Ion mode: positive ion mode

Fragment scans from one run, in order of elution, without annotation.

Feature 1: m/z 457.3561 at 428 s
123.078 3
157.100 7
159.129 3
187.150 5
215.054 5
215.129 4
221.130 3
233.214 4
261.213 5
301.212 4
325.219 3
365.242 4
384.115 4
421.345 12
439.311 5
439.350 14
455.350 38
457.351 100

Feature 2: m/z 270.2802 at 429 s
88.079 4
102.085 9
108.039 5
121.095 4
132.086 8
143.083 8
163.117 9
228.227 6
253.219 7
270.277 100

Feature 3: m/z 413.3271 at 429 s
131.084 4
145.060 5
159.108 7
161.095 4
161.127 5
189.087 4
259.982 3
312.290 5
317.025 5
328.267 3
331.662 3
341.144 7
373.273 7
375.161 4
380.121 3
401.664 4
411.258 6
413.323 100

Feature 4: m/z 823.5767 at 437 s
268.999 7
291.938 6
314.946 7
351.247 8
379.295 8
385.269 10
441.234 9
483.027 7
491.053 8
493.392 9
538.916 7
601.288 8
645.473 7
697.372 7
819.157 7
820.499 8
821.481 7
823.578 100

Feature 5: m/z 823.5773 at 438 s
111.019 10
167.068 8
170.124 11
189.111 7
206.125 7
395.255 10
497.290 10
567.232 8
577.207 8
619.373 7
781.437 8
790.501 8
791.318 9
803.282 7
804.509 10
805.503 10
815.902 8
823.588 100

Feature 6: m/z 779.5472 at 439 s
207.135 5
267.176 4
268.270 6
281.253 4
281.875 6
283.135 4
360.836 5
505.347 5
521.441 6
543.277 5
550.328 6
559.398 4
564.010 4
565.377 5
604.080 6
721.795 4
759.305 4
779.548 100

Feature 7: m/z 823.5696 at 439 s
82.941 59
137.134 49
256.998 57
273.182 68
313.270 59
352.008 54
353.295 51
457.001 51
464.372 73
493.322 49
592.701 54
593.207 54
605.352 51
621.936 59
728.465 54
792.548 59
819.573 65
819.937 100

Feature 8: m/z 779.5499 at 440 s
125.096 8
199.078 5
296.227 5
303.217 5
304.901 5
347.000 7
450.396 5
463.278 9
504.334 5
517.303 5
566.741 5
592.552 6
597.300 5
600.315 6
674.402 5
681.473 8
723.034 6
779.556 100

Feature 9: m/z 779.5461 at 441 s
179.106 5
211.031 6
261.109 5
264.851 5
296.226 6
297.197 4
313.278 4
377.286 5
415.215 5
463.795 4
607.531 7
686.867 5
688.805 4
715.423 4
717.332 4
775.432 5
776.514 4
779.551 100

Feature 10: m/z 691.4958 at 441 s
172.012 3
173.054 3
199.097 2
273.122 3
359.251 2
416.234 3
429.247 2
465.072 3
478.229 2
522.362 2
573.498 3
603.460 2
631.360 2
686.869 2
688.428 3
689.297 2
689.433 4
691.493 100

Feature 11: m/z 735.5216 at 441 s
80.944 4
198.949 6
201.082 5
274.913 6
321.236 6
404.244 5
424.235 11
437.209 8
440.091 4
451.302 5
481.360 5
487.275 4
536.271 6
636.691 7
674.425 4
696.330 5
715.481 5
735.520 100

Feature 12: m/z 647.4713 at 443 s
187.145 2
267.129 2
302.987 2
366.769 2
464.923 3
489.339 2
518.913 2
561.231 3
579.246 2
604.993 1
608.431 1
628.217 1
630.463 2
639.735 2
640.087 2
644.014 3
645.428 2
647.471 100

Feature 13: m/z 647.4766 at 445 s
91.047 5
199.960 4
249.016 4
254.206 4
271.079 4
301.200 4
313.267 4
348.871 5
431.225 5
529.011 5
529.414 5
573.269 4
583.476 5
618.018 6
624.027 5
628.210 4
644.011 14
647.472 100

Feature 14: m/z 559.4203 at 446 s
101.071 4
158.989 2
227.042 3
249.054 2
257.072 3
270.268 4
297.090 3
301.066 3
301.150 2
329.198 2
365.207 2
413.242 2
473.323 2
489.744 2
500.318 2
557.374 2
557.459 3
559.418 100

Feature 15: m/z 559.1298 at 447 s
123.116 5
153.043 4
159.069 6
223.067 4
225.058 6
298.094 6
299.059 4
305.087 4
314.279 5
333.117 5
356.062 4
357.076 6
359.224 4
373.111 7
504.971 6
517.348 5
555.880 4
559.132 100

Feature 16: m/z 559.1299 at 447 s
146.102 9
227.075 10
231.074 10
241.097 14
301.211 10
302.166 13
302.208 9
306.099 11
313.275 12
355.075 9
357.083 9
369.149 10
373.114 14
377.095 14
475.387 9
556.956 9
557.290 12
559.136 100

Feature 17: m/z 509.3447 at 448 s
80.949 5
97.101 5
145.125 9
283.164 5
294.100 6
326.717 6
413.296 8
433.285 7
444.267 6
451.283 6
453.344 5
484.350 7
492.392 5
493.405 5
506.297 6
507.298 8
507.335 11
509.344 100

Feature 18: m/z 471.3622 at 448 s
157.083 4
167.121 5
231.210 4
233.144 5
234.156 5
241.200 5
243.141 5
249.086 11
270.898 4
272.989 4
287.201 4
311.204 4
355.229 6
411.331 5
429.276 4
469.286 7
469.339 17
471.367 100

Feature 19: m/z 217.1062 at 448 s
135.927 4
157.101 3
160.089 6
170.999 4
217.104 100

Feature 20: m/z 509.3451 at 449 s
80.951 6
121.102 6
123.052 10
133.076 5
167.069 7
179.109 6
183.049 6
267.151 5
407.308 8
448.307 7
491.315 5
493.409 11
507.322 5
507.358 21
509.341 100

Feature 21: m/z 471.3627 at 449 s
134.951 5
159.078 6
161.017 6
217.198 5
223.204 6
259.240 5
289.259 5
307.113 6
311.237 6
370.278 6
405.324 5
411.288 5
425.337 5
453.348 6
454.354 6
469.316 8
469.411 5
471.365 100

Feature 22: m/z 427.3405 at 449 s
95.084 10
125.045 9
128.071 6
161.097 8
171.125 10
175.144 6
253.134 6
272.981 6
288.131 9
311.295 9
346.356 6
388.125 7
409.309 6
409.397 7
410.318 7
411.348 6
425.357 7
427.344 100

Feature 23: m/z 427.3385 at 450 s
121.090 6
123.124 6
133.116 9
135.113 7
168.180 8
177.128 5
205.204 7
287.269 6
297.228 8
361.209 6
368.025 5
380.436 7
407.343 10
408.356 8
409.303 6
411.351 8
425.315 5
427.342 100

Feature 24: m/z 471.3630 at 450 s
96.050 4
111.117 4
117.002 6
161.132 5
237.217 5
257.224 5
277.249 6
344.231 5
347.208 4
367.244 5
394.316 4
411.324 6
423.324 4
452.328 5
453.345 5
469.270 6
469.362 5
471.365 100

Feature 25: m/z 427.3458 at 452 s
98.984 10
121.069 10
125.125 7
147.112 7
149.130 9
153.094 10
158.988 8
171.120 7
190.921 8
195.143 8
203.124 7
228.207 10
233.155 8
246.170 8
271.204 8
380.370 8
425.338 12
427.340 100

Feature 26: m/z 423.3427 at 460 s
145.102 6
160.123 9
177.091 6
185.131 7
187.153 14
217.195 9
221.163 8
239.065 8
260.962 7
271.236 7
341.240 6
385.350 10
388.333 6
395.247 6
405.331 7
421.277 7
421.330 7
423.344 100

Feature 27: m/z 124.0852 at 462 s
79.056 6
124.087 100

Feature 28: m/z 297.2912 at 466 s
193.091 10
239.223 8
256.265 100
257.267 15
283.173 7
284.991 9
295.192 7

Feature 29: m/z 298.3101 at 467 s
83.089 8
172.170 6
193.063 6
241.156 5
256.264 58
257.260 5
257.300 6
258.261 7
273.180 5
298.312 100

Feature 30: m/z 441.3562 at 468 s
109.098 7
137.131 5
177.125 4
183.118 5
199.144 6
217.200 7
231.087 6
237.127 6
241.189 8
287.182 6
383.332 10
403.368 6
424.351 4
425.339 24
438.358 8
439.327 8
439.360 8
441.351 100

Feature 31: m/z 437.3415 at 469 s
82.943 6
160.085 7
163.145 7
169.083 7
171.101 8
173.079 6
200.113 8
218.960 6
223.202 5
225.132 6
231.214 6
299.198 6
299.984 6
419.310 9
422.395 5
434.201 6
435.200 7
437.337 100

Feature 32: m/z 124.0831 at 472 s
110.034 5
124.085 100

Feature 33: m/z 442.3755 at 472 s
109.101 6
131.091 10
135.080 8
139.143 8
161.100 7
181.119 8
181.156 7
191.138 8
191.176 8
217.198 7
257.234 9
283.276 11
287.235 16
303.230 16
311.246 9
331.292 9
425.228 7
442.376 100

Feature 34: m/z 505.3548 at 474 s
83.087 9
156.109 11
190.092 7
201.163 6
239.237 8
292.231 6
443.844 6
461.331 11
463.349 9
468.338 8
478.855 8
481.364 24
490.375 12
503.012 9
503.273 7
503.311 9
503.420 9
505.352 100

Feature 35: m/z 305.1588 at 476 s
118.965 7
167.964 6
214.052 7
227.886 6
242.121 6
262.133 5
262.838 8
276.002 8
303.090 6
303.122 9
305.160 100

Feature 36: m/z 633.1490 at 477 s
170.064 7
185.079 6
254.144 6
262.144 7
269.898 7
300.060 7
301.061 10
302.070 5
385.261 7
406.203 7
411.379 6
413.174 8
431.088 13
467.286 7
515.349 5
611.465 7
631.544 8
633.150 100

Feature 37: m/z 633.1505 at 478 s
112.085 3
158.983 4
171.061 3
210.997 3
223.065 8
287.006 4
297.085 3
299.064 3
355.077 3
361.019 3
373.074 6
373.113 5
448.105 3
570.976 3
612.483 6
620.804 3
631.347 4
633.150 100

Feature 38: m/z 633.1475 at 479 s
125.093 3
129.070 3
171.096 4
175.095 3
189.046 4
223.066 5
231.123 5
248.161 3
259.138 6
299.058 7
359.060 4
372.098 4
374.105 4
383.333 3
630.571 4
631.403 5
631.458 5
633.151 100

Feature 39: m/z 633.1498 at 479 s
137.154 5
193.091 5
226.040 7
257.087 5
299.054 4
300.066 7
301.083 6
357.062 7
358.065 5
371.111 5
373.106 10
557.789 5
564.641 5
601.406 5
618.377 5
630.465 7
631.363 7
633.148 100

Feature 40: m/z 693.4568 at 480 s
198.861 5
209.073 6
212.105 5
259.171 6
339.137 6
354.191 5
377.215 5
438.226 6
484.377 12
505.359 10
507.181 6
537.261 5
549.161 7
634.146 8
664.941 6
685.562 6
691.434 11
693.456 100

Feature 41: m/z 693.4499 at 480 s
109.055 4
125.089 4
226.959 7
281.328 4
283.839 5
361.039 5
437.217 6
493.151 5
505.352 16
576.612 6
583.973 5
634.151 5
669.177 5
673.131 6
691.313 6
691.436 21
691.508 5
693.454 100

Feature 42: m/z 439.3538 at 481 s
91.974 8
113.059 9
129.054 8
147.061 7
159.096 8
169.124 8
173.132 7
191.173 11
192.134 8
201.136 10
201.165 9
215.182 8
217.192 9
231.171 8
310.263 8
343.279 7
437.339 20
439.357 100

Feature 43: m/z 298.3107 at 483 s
85.100 7
181.087 4
184.886 2
197.133 3
200.202 4
202.122 5
229.172 3
256.088 3
261.078 3
298.313 100

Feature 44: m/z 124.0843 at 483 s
107.063 10
124.085 100

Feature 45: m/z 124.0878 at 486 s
84.047 2
101.948 2
113.960 2
124.086 100

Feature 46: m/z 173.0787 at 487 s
130.064 6
150.960 9
151.945 6
157.061 6
173.079 100

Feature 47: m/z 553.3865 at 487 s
138.053 8
153.103 9
158.989 5
164.080 7
179.137 6
189.020 6
393.118 8
398.708 9
430.288 5
507.805 5
535.333 6
549.252 8
551.288 5
551.389 18
551.628 16
553.380 100

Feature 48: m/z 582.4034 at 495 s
126.088 8
191.136 3
214.153 4
215.178 7
243.180 10
249.857 5
271.131 4
381.318 5
385.237 4
411.292 3
423.379 3
483.382 4
513.474 5
523.365 5
535.199 6
565.421 3
579.903 5
582.403 100

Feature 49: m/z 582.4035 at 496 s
80.946 5
123.073 3
124.085 4
173.147 3
284.173 3
302.718 4
323.147 3
345.281 4
346.795 3
388.851 3
404.341 4
412.981 3
484.380 3
504.683 3
511.220 3
518.724 5
521.354 3
582.403 100

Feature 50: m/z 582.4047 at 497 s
89.064 2
115.110 3
134.088 3
247.887 2
258.976 2
284.814 2
323.859 2
356.183 3
416.288 2
423.843 2
447.082 3
483.030 3
520.716 2
567.378 2
572.903 3
579.358 2
580.386 3
582.404 100

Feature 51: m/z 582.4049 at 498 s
124.091 5
125.083 4
178.121 4
198.177 3
233.123 3
239.221 4
248.851 3
327.205 4
355.109 3
387.247 3
444.729 5
466.796 6
524.371 5
579.371 4
580.425 4
580.488 4
580.899 4
582.406 100

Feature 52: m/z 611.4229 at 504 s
184.887 6
199.146 4
233.152 5
248.107 5
250.184 7
309.107 5
347.025 4
353.288 8
411.353 6
441.761 4
510.339 5
519.706 4
522.641 5
573.389 5
595.575 6
600.430 6
609.452 7
611.424 100

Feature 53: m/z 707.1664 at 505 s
201.014 4
204.157 4
225.046 4
239.161 3
250.024 3
266.998 4
267.998 3
278.832 3
280.809 4
287.019 3
374.101 3
401.939 3
411.374 3
430.085 3
447.115 3
462.316 3
538.864 3
707.169 100

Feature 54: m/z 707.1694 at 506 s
190.992 4
198.066 7
223.063 12
241.885 7
267.180 5
269.976 5
279.121 4
281.062 4
300.086 5
308.814 5
357.073 4
373.107 4
506.677 6
538.132 6
574.206 6
611.434 6
620.570 4
707.171 100

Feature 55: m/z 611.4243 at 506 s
101.099 3
107.075 5
184.909 4
193.154 3
225.058 3
226.137 4
228.133 4
237.877 3
240.871 3
284.819 5
299.114 3
330.240 3
349.194 3
355.905 3
423.355 3
424.965 3
609.421 6
611.425 100

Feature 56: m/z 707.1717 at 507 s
144.081 9
225.074 6
239.109 9
262.868 6
285.116 8
295.068 7
297.088 7
301.072 6
303.978 7
310.227 8
373.097 7
419.229 6
431.115 10
449.103 7
521.125 7
541.256 7
705.273 11
707.169 100

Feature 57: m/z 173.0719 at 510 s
158.085 100

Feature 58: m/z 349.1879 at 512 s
80.947 6
89.062 8
183.025 6
188.086 6
191.903 6
263.140 6
309.337 4
347.201 6
349.184 100

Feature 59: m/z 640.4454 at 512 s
155.109 9
180.077 12
224.019 10
238.086 10
252.194 10
275.104 10
281.030 9
284.813 10
306.832 17
308.267 9
314.987 9
319.002 11
337.295 18
428.181 8
428.759 11
437.216 8
637.459 17
640.438 100

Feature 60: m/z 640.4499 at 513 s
137.058 6
203.053 5
233.176 5
238.906 5
243.179 6
284.811 9
302.020 5
305.831 5
384.241 4
403.033 4
435.231 5
473.187 4
593.395 4
596.414 7
601.467 5
629.955 4
633.858 9
640.444 100
